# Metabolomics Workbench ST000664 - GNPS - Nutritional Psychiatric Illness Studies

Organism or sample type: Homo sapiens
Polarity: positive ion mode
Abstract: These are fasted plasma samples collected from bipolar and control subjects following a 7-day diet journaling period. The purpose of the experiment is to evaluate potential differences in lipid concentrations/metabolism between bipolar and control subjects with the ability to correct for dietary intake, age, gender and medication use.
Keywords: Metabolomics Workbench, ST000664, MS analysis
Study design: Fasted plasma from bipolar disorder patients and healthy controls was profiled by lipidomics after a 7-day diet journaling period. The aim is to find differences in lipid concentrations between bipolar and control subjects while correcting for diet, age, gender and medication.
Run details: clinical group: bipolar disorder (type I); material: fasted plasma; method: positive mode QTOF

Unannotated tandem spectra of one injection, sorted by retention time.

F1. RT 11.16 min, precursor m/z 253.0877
m/e	Relative intensity
59.0634	458
88.9378	34
114.9523	32
116.9686	767
134.9785	60
152.9901	32
193.0051	21
195.0365	999
253.0890	138

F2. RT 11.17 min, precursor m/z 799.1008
m/e	Relative intensity
217.0179	639
393.0431	26
411.0459	999
587.0669	29
605.0728	341
799.0978	174

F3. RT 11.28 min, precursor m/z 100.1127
m/e	Relative intensity
53.0402	26
55.0574	999
83.0876	752
100.1145	522

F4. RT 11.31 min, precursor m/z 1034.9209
m/e	Relative intensity
144.1019	63
608.5658	29
689.6439	130
735.6066	23
913.8232	109
914.8016	41
985.7994	24
1001.7927	25
1017.8636	26
1034.9084	999

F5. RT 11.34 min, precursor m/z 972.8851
m/e	Relative intensity
601.5181	130
603.5261	51
671.5914	18
673.6111	198
675.6256	149
699.6313	23
913.8223	41
914.8072	66
955.8560	18
972.8864	999

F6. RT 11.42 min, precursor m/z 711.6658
m/e	Relative intensity
59.0627	999
195.0372	195
237.0858	99
369.3460	112
370.3429	101
411.0440	95
614.4662	130
651.3762	89
693.5728	92
694.5727	169

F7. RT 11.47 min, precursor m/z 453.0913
m/e	Relative intensity
217.0170	311
259.0626	999
453.0905	289

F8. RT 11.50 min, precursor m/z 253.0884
m/e	Relative intensity
59.0631	437
88.9378	30
114.9522	25
116.9685	762
134.9787	69
152.9883	30
195.0362	999
253.0893	125

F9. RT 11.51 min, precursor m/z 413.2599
m/e	Relative intensity
148.8900	68
217.0187	51
218.0234	56
232.9837	477
250.9919	71
293.0034	621
301.1516	43
311.0149	149
353.0472	70
413.2630	999

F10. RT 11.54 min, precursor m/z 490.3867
m/e	Relative intensity
100.1123	613
116.9652	170
195.0369	647
196.0375	390
237.0842	885
238.0841	914
295.1352	166
361.1942	229
455.3471	617
490.3856	999

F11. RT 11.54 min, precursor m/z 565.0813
m/e	Relative intensity
116.9687	29
195.0360	273
268.9492	29
310.9953	58
329.0048	131
371.0528	999
565.0813	130

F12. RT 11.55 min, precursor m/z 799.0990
m/e	Relative intensity
217.0173	558
393.0350	35
411.0451	999
587.0623	47
605.0711	330
799.0981	171

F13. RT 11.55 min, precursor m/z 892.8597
m/e	Relative intensity
577.5146	115
591.5691	217
593.5800	811
605.5469	100
619.5969	807
621.6129	82
647.6282	111
857.7103	124
875.8411	172
892.8542	999

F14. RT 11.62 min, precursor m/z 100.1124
m/e	Relative intensity
53.0420	41
55.0575	999
83.0876	751
100.1150	587

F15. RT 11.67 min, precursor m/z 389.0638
m/e	Relative intensity
116.9687	288
134.9783	42
152.9896	22
195.0362	999
371.0534	211
389.0645	71

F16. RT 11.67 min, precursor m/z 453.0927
m/e	Relative intensity
217.0172	329
259.0641	999
453.0895	263

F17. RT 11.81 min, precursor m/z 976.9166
m/e	Relative intensity
577.5149	121
591.5333	21
605.5499	52
675.6213	62
677.6385	204
689.6408	19
703.6572	167
705.6778	39
717.6713	14
976.9120	999

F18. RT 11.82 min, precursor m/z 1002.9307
m/e	Relative intensity
575.5013	13
603.5334	183
701.6412	43
703.6522	382
705.6743	60
729.6705	25
731.6725	9
808.5741	9
985.8890	8
1002.9338	999

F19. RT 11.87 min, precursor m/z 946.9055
m/e	Relative intensity
369.3521	33
575.4993	36
603.5322	96
645.6132	57
647.6293	999
649.6469	187
673.6462	335
675.6636	79
929.8811	111
946.9063	916

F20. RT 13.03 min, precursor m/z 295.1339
m/e	Relative intensity
116.9684	558
134.9785	65
152.9888	24
195.0358	988
196.0387	40
237.0829	999
295.1358	40

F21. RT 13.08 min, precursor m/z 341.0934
m/e	Relative intensity
59.0625	43
151.9709	50
152.0624	64
165.0691	30
171.0538	105
217.0170	58
229.0409	56
259.0647	999
280.9319	67
281.0440	36

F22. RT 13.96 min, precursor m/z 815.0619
m/e	Relative intensity
184.0738	58
232.9890	97
324.9044	44
427.0094	581
445.0216	73
603.0282	999
621.0384	856
754.8919	43
797.0525	693
815.0641	479

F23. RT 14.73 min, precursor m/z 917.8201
m/e	Relative intensity
59.0628	53
195.0310	12
822.4817	27
832.5393	12
835.6514	14
840.5010	14
852.5137	15
857.7241	20
882.5879	12
917.8208	999

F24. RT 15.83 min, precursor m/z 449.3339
m/e	Relative intensity
59.0632	999
195.0355	261
196.0378	99
197.0405	88
232.9857	112
239.0025	81
272.9746	84
284.9751	106
293.0017	72
387.0877	133

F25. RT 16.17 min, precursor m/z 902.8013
m/e	Relative intensity
601.5103	27
602.5177	15
603.5308	741
605.5482	30
885.7788	28
902.8090	999

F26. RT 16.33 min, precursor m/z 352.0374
m/e	Relative intensity
146.8733	178
148.8884	230
232.9173	43
232.9824	999
250.9921	183
291.9552	37
292.0221	84
293.0031	650
311.0157	135
352.0404	152

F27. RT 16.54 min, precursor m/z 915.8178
m/e	Relative intensity
59.0627	770
195.0366	135
253.0902	154
721.4307	130
721.4575	195
721.4946	999
721.5482	130
721.5748	130

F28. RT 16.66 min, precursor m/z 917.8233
m/e	Relative intensity
59.0628	51
723.6222	11
822.4556	11
832.6013	16
882.5679	12
917.8157	999

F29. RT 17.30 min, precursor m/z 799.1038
m/e	Relative intensity
217.0172	572
393.0346	28
411.0422	999
587.0575	59
605.0714	274
781.0793	26
799.0996	156

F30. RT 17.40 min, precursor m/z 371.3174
m/e	Relative intensity
59.0629	231
116.9681	449
195.0354	999
232.9832	69
268.9485	112
293.0035	70
310.9944	149
329.0072	248
353.0420	83
371.3188	54

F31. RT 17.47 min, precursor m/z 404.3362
m/e	Relative intensity
59.0628	78
239.9987	50
299.9298	98
341.3023	92
343.9424	58
343.9777	73
363.0757	124
369.3001	999
387.3242	58
404.3398	258

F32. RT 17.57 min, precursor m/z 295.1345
m/e	Relative intensity
116.9682	568
134.9785	66
152.9890	24
195.0359	987
196.0398	28
237.0830	999
295.1367	39

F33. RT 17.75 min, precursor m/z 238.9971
m/e	Relative intensity
80.9483	61
105.0341	78
116.9677	177
117.9717	57
152.8920	27
163.0747	155
180.9785	192
196.0368	33
197.0429	168
238.9993	999

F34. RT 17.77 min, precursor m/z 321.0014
m/e	Relative intensity
98.9766	59
157.0258	53
200.9725	178
238.9995	999
242.9786	49
260.9581	101
260.9769	65
261.0219	61
262.9801	99
321.0025	371

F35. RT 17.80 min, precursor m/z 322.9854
m/e	Relative intensity
98.9765	161
104.9928	231
129.1039	54
158.9962	50
159.0326	135
180.9766	51
203.0240	31
219.0542	29
219.0915	58
262.9814	999

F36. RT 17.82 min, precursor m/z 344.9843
m/e	Relative intensity
104.9929	221
180.9788	94
181.0145	887
199.0242	226
225.0098	109
241.0706	138
262.9827	999
285.0630	139
328.0833	548
344.9837	830

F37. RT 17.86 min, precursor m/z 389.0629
m/e	Relative intensity
116.9685	294
134.9789	41
195.0363	999
371.0541	217
389.0649	70

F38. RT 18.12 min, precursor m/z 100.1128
m/e	Relative intensity
53.0415	44
55.0574	999
83.0872	819
100.1133	675

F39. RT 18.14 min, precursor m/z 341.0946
m/e	Relative intensity
98.9756	160
158.9944	132
160.9986	113
214.9555	189
220.9420	295
229.0440	98
258.9577	143
260.9564	129
296.9547	151
341.0975	999

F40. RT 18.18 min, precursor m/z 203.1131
m/e	Relative intensity
82.9991	908
101.0087	999
111.0051	90
119.0196	66
125.0722	62
143.0188	294
143.0548	732
161.0655	174
167.0803	66
203.1120	207

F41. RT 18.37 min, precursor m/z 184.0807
m/e	Relative intensity
82.9995	999
101.0095	591
111.0053	149
119.0203	58
124.0253	584
125.0189	58
143.0179	109
143.0551	339
161.0666	60
184.0840	173

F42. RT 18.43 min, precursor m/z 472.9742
m/e	Relative intensity
195.0297	481
214.9495	269
256.9671	383
279.0923	417
293.0021	342
350.9564	260
390.9732	999
412.8835	226
414.9767	181
472.9736	592

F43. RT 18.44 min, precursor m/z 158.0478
m/e	Relative intensity
54.9883	107
56.9662	63
71.9533	89
97.9934	25
98.9763	999
140.0010	41

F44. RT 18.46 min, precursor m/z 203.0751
m/e	Relative intensity
82.9982	999
101.0081	935
111.0046	121
143.0191	332
143.0544	661
161.0667	129
162.0009	123
167.0814	135
185.0925	113
203.0728	124

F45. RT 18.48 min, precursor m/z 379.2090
m/e	Relative intensity
154.9339	85
172.9426	81
196.9427	118
214.9533	999
232.9648	84
256.9633	236
257.0000	149
258.9618	371
275.0105	70
318.9966	77

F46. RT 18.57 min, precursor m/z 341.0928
m/e	Relative intensity
98.9757	113
152.0605	142
158.9942	118
165.0668	74
214.9497	203
229.0375	65
258.9597	104
260.9504	76
296.9549	141
341.0969	999

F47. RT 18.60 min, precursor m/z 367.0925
m/e	Relative intensity
59.0625	735
157.0072	40
195.0313	37
247.0036	33
263.0193	112
280.0945	71
307.9878	63
309.0400	999
340.0890	93
367.0941	645

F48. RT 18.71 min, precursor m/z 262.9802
m/e	Relative intensity
82.9986	547
101.0081	794
104.9924	239
143.0200	648
143.0557	999
161.0666	244
203.0404	175
203.0785	447
203.1113	507
262.9787	365
